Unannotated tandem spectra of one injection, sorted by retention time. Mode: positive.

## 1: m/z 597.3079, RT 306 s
strong (>30%): 595.328 597.308
medium (5-30%): 522.296
weak (<5%): 421.235 423.213 479.243 524.277 567.296 569.302

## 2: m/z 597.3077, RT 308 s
strong (>30%): 595.327 597.308
medium (5-30%): 421.234 522.297 567.295
weak (<5%): 423.213 524.278 569.280

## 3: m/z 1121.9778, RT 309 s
strong (>30%): 1121.977
medium (5-30%): 155.048 581.235 607.187
weak (<5%): 241.090 242.097 327.132 481.197 557.220 561.408 567.236 582.237 608.189 609.187

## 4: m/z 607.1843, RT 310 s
strong (>30%): 579.188 607.184
medium (5-30%): 436.114 463.139 464.142 465.152 467.151 491.133 547.164 550.151 551.193 578.177 580.193 581.185

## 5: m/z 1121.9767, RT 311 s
strong (>30%): 1121.979
medium (5-30%): 155.048 241.095 481.197 561.414 563.429 567.245 581.236 582.234 583.387 585.406 607.180 608.188 609.183

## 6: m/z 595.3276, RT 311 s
strong (>30%): 595.327
medium (5-30%): 522.296 567.296
weak (<5%): 421.234 422.237 423.213 476.253 478.234 479.240 523.299 524.277 568.297 569.277 569.304

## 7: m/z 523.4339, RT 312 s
strong (>30%): 95.055 109.073 123.090 193.176 275.187 277.204 295.217
medium (5-30%): 81.037 119.059 133.077 135.093 147.095 161.111 165.106

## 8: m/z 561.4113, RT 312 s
strong (>30%): 333.194 561.411
medium (5-30%): 235.115 334.198 335.209 559.126 559.393
weak (<5%): 319.107 331.179 336.212 545.348

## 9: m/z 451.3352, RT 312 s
strong (>30%): 451.335
medium (5-30%): 407.343
weak (<5%): 125.069 133.076 135.091 149.074 161.112 264.164 408.347 449.298

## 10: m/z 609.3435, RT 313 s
strong (>30%): 609.343
medium (5-30%): 579.188 607.184
weak (<5%): 463.137 465.151 491.135 550.150 551.193 565.316 566.320 580.189 581.183 581.346 583.293

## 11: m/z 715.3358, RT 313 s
strong (>30%): 628.326 629.330 651.281 715.335
medium (5-30%): 527.262 581.275 582.277 591.262 623.286 627.318 630.334 652.287 683.309 684.311

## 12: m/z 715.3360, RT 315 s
strong (>30%): 628.326 629.330 651.282 715.335
medium (5-30%): 581.275 582.280 591.260 623.285 627.317 630.334 652.286 655.315 683.308 684.313

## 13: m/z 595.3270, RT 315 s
strong (>30%): 595.327
medium (5-30%): 421.235 522.296 565.281 567.296
weak (<5%): 479.239 523.297 550.253 551.259 566.286 568.296 569.310 593.274 593.419

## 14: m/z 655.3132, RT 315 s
strong (>30%): 655.312
medium (5-30%): 653.228
weak (<5%): 467.242 481.220 536.239 568.304 582.283 593.206 595.293 603.332 621.200 625.232 627.280 653.368

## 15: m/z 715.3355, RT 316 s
strong (>30%): 628.326 629.329 651.282 715.335
medium (5-30%): 527.264 581.275 582.279 591.260 623.288 627.319 630.332 652.286 683.308 684.312

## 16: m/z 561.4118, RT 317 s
strong (>30%): 559.395 561.410
medium (5-30%): 333.194 335.211 559.131
weak (<5%): 221.101 235.117 319.104 331.174 334.198 336.209 407.346 545.341 558.586

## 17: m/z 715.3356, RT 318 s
strong (>30%): 628.325 629.329 651.282 715.335
medium (5-30%): 581.274 582.278 591.260 597.307 623.287 627.318 630.331 652.285 683.308 684.312

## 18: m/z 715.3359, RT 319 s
strong (>30%): 628.326 629.329 651.282 715.336
medium (5-30%): 581.275 582.277 591.261 623.287 627.318 630.334 652.287 655.314 683.308 684.312

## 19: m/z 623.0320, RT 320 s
strong (>30%): 540.004 605.276 623.031
medium (5-30%): 393.964 455.984 475.990 477.985 545.254 546.256 558.016 573.248 579.333 605.348 606.277

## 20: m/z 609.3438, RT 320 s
strong (>30%): 609.343
medium (5-30%): 565.314
weak (<5%): 519.235 537.322 551.263 552.267 566.320 567.324 579.188 581.343 582.350 591.333 607.185 607.435

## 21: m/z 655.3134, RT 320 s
strong (>30%): 655.313
medium (5-30%): 653.227
weak (<5%): 467.243 481.220 536.240 567.262 568.304 569.307 582.282 593.204 595.295 625.230 627.283 628.286

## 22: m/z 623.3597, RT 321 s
strong (>30%): 477.986 540.005 545.254 605.276 623.359
medium (5-30%): 393.964 455.982 475.989 546.256 558.015 573.249 579.332 605.349 606.280

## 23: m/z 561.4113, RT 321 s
strong (>30%): 561.410
medium (5-30%): 235.114 333.194 334.197 335.210 559.396
weak (<5%): 221.102 331.178 336.218 449.193 519.235 537.287 543.403 559.127

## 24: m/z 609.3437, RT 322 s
strong (>30%): 609.343
medium (5-30%): 505.224 506.230 524.282 551.266 552.272 579.185 580.188 583.289 606.436 606.563 606.591 607.183 607.398

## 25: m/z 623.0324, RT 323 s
strong (>30%): 540.004 623.032
medium (5-30%): 393.965 455.982 475.990 477.986 545.253 546.257 558.015 573.250 605.276 605.349 606.279
weak (<5%): 541.006

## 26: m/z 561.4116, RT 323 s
strong (>30%): 561.411
medium (5-30%): 333.193 335.210 537.283
weak (<5%): 221.098 235.115 315.185 331.178 334.196 336.211 449.201 543.399 559.126 559.394

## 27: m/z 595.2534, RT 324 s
strong (>30%): 505.222 506.224 595.253
medium (5-30%): 507.222 551.262 552.271 567.260 568.259 592.395 592.574 593.270 593.390
weak (<5%): 477.215 592.432

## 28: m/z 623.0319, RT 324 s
strong (>30%): 540.004 623.032
medium (5-30%): 393.964 455.983 475.991 477.986 541.006 551.264 558.017 579.333 583.292 605.349 606.353
weak (<5%): 415.967

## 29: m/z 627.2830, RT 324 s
strong (>30%): 551.263 624.362 627.283
medium (5-30%): 552.267 580.336 583.291 584.295 595.258 606.353 624.033 625.366
weak (<5%): 505.220 553.268 599.287

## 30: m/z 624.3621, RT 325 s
strong (>30%): 622.029
medium (5-30%): 540.004 624.362
weak (<5%): 477.986 551.263 558.016 583.291 605.349

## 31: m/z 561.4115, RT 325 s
strong (>30%): 335.209 561.411
medium (5-30%): 235.115 333.195 334.195 336.212 537.247 537.286 559.130 559.398
weak (<5%): 133.075 331.175 463.207 558.594

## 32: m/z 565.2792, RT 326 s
strong (>30%): 565.279
medium (5-30%): 235.114 335.210 437.227 535.306 537.282 538.291 562.416 563.426
weak (<5%): 336.209 519.236 536.308 562.532 563.376

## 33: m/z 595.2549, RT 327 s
strong (>30%): 505.223 506.223 595.255
medium (5-30%): 105.040 109.071 135.092 507.233 551.261 552.272 565.276 567.251 592.580 593.276 593.397

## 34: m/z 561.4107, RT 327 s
strong (>30%): 333.194 561.411
medium (5-30%): 235.116 334.197 335.209 336.214 449.191 537.272 558.574 559.127 559.352 559.399
weak (<5%): 331.174 538.263

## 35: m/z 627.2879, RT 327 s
strong (>30%): 551.264 552.269 583.291 584.294 624.033 624.363
medium (5-30%): 453.224 505.223 508.242 554.286 555.290 595.258 599.286 625.366

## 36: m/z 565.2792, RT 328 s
strong (>30%): 562.415 563.424 565.280
medium (5-30%): 235.115 333.194 334.197 335.210 504.247 505.254 537.282 538.289 562.534 563.269 563.355

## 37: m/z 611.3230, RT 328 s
strong (>30%): 609.344 611.323
medium (5-30%): 565.280 583.294
weak (<5%): 421.229 522.297 537.281 564.270 567.303 579.295 580.301 581.307 582.312 584.320

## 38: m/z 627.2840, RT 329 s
strong (>30%): 551.264 627.285
medium (5-30%): 505.222 552.267 583.291 584.294 595.255 599.286 624.033 624.363
weak (<5%): 493.183 553.267 554.286 625.366

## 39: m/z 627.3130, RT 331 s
strong (>30%): 627.317
medium (5-30%): 599.289 624.034 624.363 625.364
weak (<5%): 453.224 551.266 552.270 554.285 555.292 583.291 595.287 600.289 625.035

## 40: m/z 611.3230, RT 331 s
strong (>30%): 611.322
medium (5-30%): 564.271 579.299 608.295 609.342
weak (<5%): 463.211 537.282 548.274 565.279 566.283 580.297 581.308 583.321 584.328

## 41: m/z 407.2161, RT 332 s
strong (>30%): 116.026 172.095 218.086
medium (5-30%): 156.115 219.089 220.084 250.061
weak (<5%): 118.022 130.135 173.099 179.086

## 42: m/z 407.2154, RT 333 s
strong (>30%): 116.026 172.095 218.087
medium (5-30%): 156.116 173.098 219.090 220.086 250.062
weak (<5%): 95.056 179.088

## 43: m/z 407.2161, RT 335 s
strong (>30%): 116.026 172.095 218.086
medium (5-30%): 81.039 95.020 95.057 105.042 137.072 156.117 174.095 179.086 219.088 220.082 250.063

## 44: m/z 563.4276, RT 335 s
strong (>30%): 561.409 563.427
medium (5-30%): 333.195 335.211 336.216 503.242 504.246 531.239 532.241 560.395
weak (<5%): 149.073 221.098 533.251 561.121

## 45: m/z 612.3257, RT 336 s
strong (>30%): 609.299 612.327
medium (5-30%): 284.998 355.062 356.062 359.019 537.288 549.278 564.271 565.277 579.297 580.302 583.325 610.302

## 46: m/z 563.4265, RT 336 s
strong (>30%): 563.426
medium (5-30%): 335.209 503.244 560.392 561.411
weak (<5%): 105.041 221.100 285.229 333.192 336.213 375.278 504.245 531.236 560.140

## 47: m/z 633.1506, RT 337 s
strong (>30%): 559.269 619.292 633.151
medium (5-30%): 223.048 284.997 299.051 301.051 355.062 356.062 357.060 358.058 560.272 587.264 620.295

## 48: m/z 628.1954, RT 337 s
strong (>30%): 223.047 284.998 299.051 355.062 356.062
medium (5-30%): 224.049 225.027 281.039 285.998 300.052 357.058 359.021 371.093 429.084

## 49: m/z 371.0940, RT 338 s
strong (>30%): 266.987 284.997 299.050
medium (5-30%): 73.013 91.025 149.022 167.033 267.987 268.967 283.018 285.999 286.994 300.054 303.006

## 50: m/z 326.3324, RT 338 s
strong (>30%): 256.250 326.332
medium (5-30%): 257.253
weak (<5%): 102.063 158.132

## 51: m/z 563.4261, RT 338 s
strong (>30%): 561.408 563.425
medium (5-30%): 109.073 142.915 159.092 333.196 335.208 560.396 561.126
weak (<5%): 121.074 135.058 157.080 285.230 315.179

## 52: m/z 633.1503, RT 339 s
strong (>30%): 633.150
medium (5-30%): 223.047 284.997 286.996 299.051 355.062 356.061 357.060 361.018
weak (<5%): 224.049 225.042 300.053 301.049 358.061

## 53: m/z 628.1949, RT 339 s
strong (>30%): 223.047 284.999 299.051 355.062 356.063
medium (5-30%): 224.049 225.027 266.986 281.039 285.998 300.052 357.060 359.020 371.093

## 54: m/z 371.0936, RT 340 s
strong (>30%): 266.986 284.998 299.052
medium (5-30%): 73.014 91.027 149.021 167.033 268.967 281.038 283.020 285.998 286.996 303.011 355.063

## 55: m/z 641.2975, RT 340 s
strong (>30%): 551.264 641.297
medium (5-30%): 505.219 552.266 597.307 598.309 609.273 638.378
weak (<5%): 506.224 553.268 610.270 613.303 638.147 639.382

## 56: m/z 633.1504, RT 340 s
strong (>30%): 633.150
medium (5-30%): 223.048 225.041 284.998 286.996 299.051 301.049 355.062 356.062 357.060 358.060 361.019
weak (<5%): 224.048 300.051

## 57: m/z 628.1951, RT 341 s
strong (>30%): 223.047 284.998 299.051 355.062 356.062
medium (5-30%): 224.048 225.027 266.986 281.038 285.999 300.051 357.060 359.020 371.094

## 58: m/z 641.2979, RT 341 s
strong (>30%): 551.263 641.297
medium (5-30%): 505.220 552.267 597.307 598.312 609.273 638.378
weak (<5%): 283.251 553.268 565.277 610.277 613.296 638.145

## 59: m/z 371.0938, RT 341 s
strong (>30%): 73.013 266.986 268.965 284.997 299.051
medium (5-30%): 149.022 167.035 281.038 283.020 285.997 286.994 300.052 303.007 355.062

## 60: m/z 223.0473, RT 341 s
strong (>30%): 190.982 207.015 208.994
medium (5-30%): 73.013 169.014 191.983 192.979 208.015 209.996 210.991
weak (<5%): 132.989 189.003 196.957 214.968

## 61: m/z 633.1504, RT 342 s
strong (>30%): 633.150
medium (5-30%): 223.048 286.996 299.051 301.049 355.062 356.062 357.060
weak (<5%): 224.047 225.029 284.998 300.053 358.061 361.018

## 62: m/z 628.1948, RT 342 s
strong (>30%): 223.047 284.998 299.051 355.061 356.062
medium (5-30%): 224.048 225.027 266.986 281.040 300.051 357.059 359.020 371.093 429.082

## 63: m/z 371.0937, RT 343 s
strong (>30%): 266.988 284.997 299.049
medium (5-30%): 73.014 149.022 167.035 267.985 268.967 281.039 283.019 285.999 286.995 300.049 303.007

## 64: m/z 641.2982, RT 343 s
strong (>30%): 551.265 641.297
medium (5-30%): 552.267 597.309 598.310 609.270 638.375
weak (<5%): 283.250 505.221 553.269 613.306 614.302 638.147 639.386

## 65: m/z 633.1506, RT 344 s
strong (>30%): 633.150
medium (5-30%): 223.047 284.997 286.996 299.051 301.049 355.061 356.062 357.060
weak (<5%): 224.048 225.037 300.053 358.060 373.091

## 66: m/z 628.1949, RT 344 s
strong (>30%): 223.047 284.998 299.050 355.061 356.062
medium (5-30%): 224.048 225.027 266.986 281.039 285.999 300.051 357.060 359.020 371.093

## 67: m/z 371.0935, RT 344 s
strong (>30%): 73.013 266.988 284.998 299.049
medium (5-30%): 149.020 267.985 268.966 281.038 283.022 285.999 286.993 300.050 303.008 355.062

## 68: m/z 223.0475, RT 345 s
strong (>30%): 190.981 207.014 208.994
medium (5-30%): 169.012 189.003 192.982 196.952 209.997 210.997

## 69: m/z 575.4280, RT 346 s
strong (>30%): 347.212 575.426
medium (5-30%): 348.213
weak (<5%): 133.076 142.916 191.087 265.094 275.188 285.230 329.197 572.570 572.610 573.366 573.598

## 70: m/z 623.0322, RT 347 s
strong (>30%): 477.986 540.004 621.307 623.032
medium (5-30%): 331.945 393.963 413.971 415.966 455.983 475.990 541.007 558.015 561.285 562.289

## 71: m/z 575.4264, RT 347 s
strong (>30%): 347.211 575.426
medium (5-30%): 348.212 503.239
weak (<5%): 109.073 133.075 142.914 275.186 349.216 535.266 572.586 572.613 573.395 573.613

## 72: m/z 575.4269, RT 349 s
strong (>30%): 347.211 575.426
medium (5-30%): 348.216 503.241 535.268
weak (<5%): 142.913 249.131 275.187 504.240 507.274 536.274 551.266 572.604 573.400

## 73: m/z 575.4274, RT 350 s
strong (>30%): 347.210 503.241 575.426
medium (5-30%): 348.213 504.245 535.269 536.275 551.262 573.408
weak (<5%): 249.133 452.213 507.272 572.582 572.613

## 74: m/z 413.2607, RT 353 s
strong (>30%): 301.132 413.259
medium (5-30%): 131.059 149.109 170.986 188.995 302.134 411.337
weak (<5%): 123.013 133.078 147.092 209.057

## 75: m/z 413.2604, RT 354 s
strong (>30%): 301.130 413.260
medium (5-30%): 170.984 188.997 302.132
weak (<5%): 109.072 144.057 145.078 147.093 159.091 189.999 411.187

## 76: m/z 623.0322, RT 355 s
strong (>30%): 477.985 540.005 621.307 623.032
medium (5-30%): 331.944 351.951 393.965 413.970 415.967 455.984 475.992 541.007 558.015 561.285

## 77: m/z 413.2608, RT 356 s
strong (>30%): 301.130 413.260
medium (5-30%): 147.095 170.985 188.997 193.175 302.132
weak (<5%): 95.055 119.059 133.074 303.135

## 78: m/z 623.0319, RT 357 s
strong (>30%): 540.004 561.284 621.307 623.031
medium (5-30%): 331.944 393.963 413.970 415.967 455.983 475.989 477.986 541.006 558.015 562.289

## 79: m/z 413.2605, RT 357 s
strong (>30%): 301.130 413.260
medium (5-30%): 109.072 170.985 188.997 302.130
weak (<5%): 95.055 119.060 121.075 123.022 123.090 147.091 193.178 410.329

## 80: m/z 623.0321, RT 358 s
strong (>30%): 477.985 540.004 558.015 561.284 621.307 623.031
medium (5-30%): 331.944 393.964 413.971 415.968 455.982 475.990 541.008 562.287

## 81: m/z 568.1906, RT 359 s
strong (>30%): 223.047 237.064 281.039 284.998 299.050 355.062
medium (5-30%): 149.021 225.028 238.064 300.051 301.048 356.062 357.058 359.020

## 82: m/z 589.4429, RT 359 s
strong (>30%): 361.228 589.442
medium (5-30%): 362.231 587.422
weak (<5%): 333.191 335.212 586.413

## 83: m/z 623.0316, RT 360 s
strong (>30%): 477.986 540.004 621.307 623.031
medium (5-30%): 331.945 393.964 413.971 415.967 455.983 475.990 541.006 558.015 561.286 562.288

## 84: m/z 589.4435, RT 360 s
strong (>30%): 361.227 589.443
medium (5-30%): 362.231
weak (<5%): 333.195 343.217 363.232 587.424

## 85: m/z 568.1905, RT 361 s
strong (>30%): 223.047 237.064 284.997 299.051 355.061
medium (5-30%): 167.034 225.027 238.065 281.039 300.052 301.050 356.063 357.060 359.019

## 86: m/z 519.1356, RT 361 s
strong (>30%): 281.037 299.050
medium (5-30%): 147.043 149.022 167.034 225.027 239.081 282.038 283.020 300.052 301.049 326.955 344.967 415.028

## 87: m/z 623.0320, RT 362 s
strong (>30%): 477.985 540.004 623.032
medium (5-30%): 289.930 331.944 393.964 413.971 415.967 455.983 475.990 541.007 558.015 561.286 621.308

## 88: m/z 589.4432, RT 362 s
strong (>30%): 361.227 589.443
medium (5-30%): 362.231
weak (<5%): 333.193 343.215 363.229 587.424

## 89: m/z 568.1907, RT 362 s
strong (>30%): 237.064 299.051 355.061
medium (5-30%): 223.047 225.027 238.066 281.040 284.997 300.050 301.047 356.062 357.057 359.022 565.306

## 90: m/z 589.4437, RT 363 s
strong (>30%): 361.227 589.443
medium (5-30%): 362.230
weak (<5%): 176.050 343.219 363.232 503.241 587.429

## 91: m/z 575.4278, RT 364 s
strong (>30%): 347.210 549.284 573.374 573.412 575.428
medium (5-30%): 249.133 299.187 348.214 349.226 503.239 550.288 572.609 573.144 573.609

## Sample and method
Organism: Lyngbya semiplena
Mass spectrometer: impact HD
Study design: Crude extracts of field-collected -cultured Moorena bouillonii and related Lyngbya cyanobacteria from many tropical sites were profiled by LC-MS/MS for molecular networking. Samples include QC and analysis blanks; sites include shrimp-associated and non-associated collections.
Sample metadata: setting: Panama; material: cyanobacterial biomass; extract: dichloromethane-methanol (2:1)
Project: Moorena bouillonii extracts
Keywords: Cyanobacterium, Moorena bouillonii
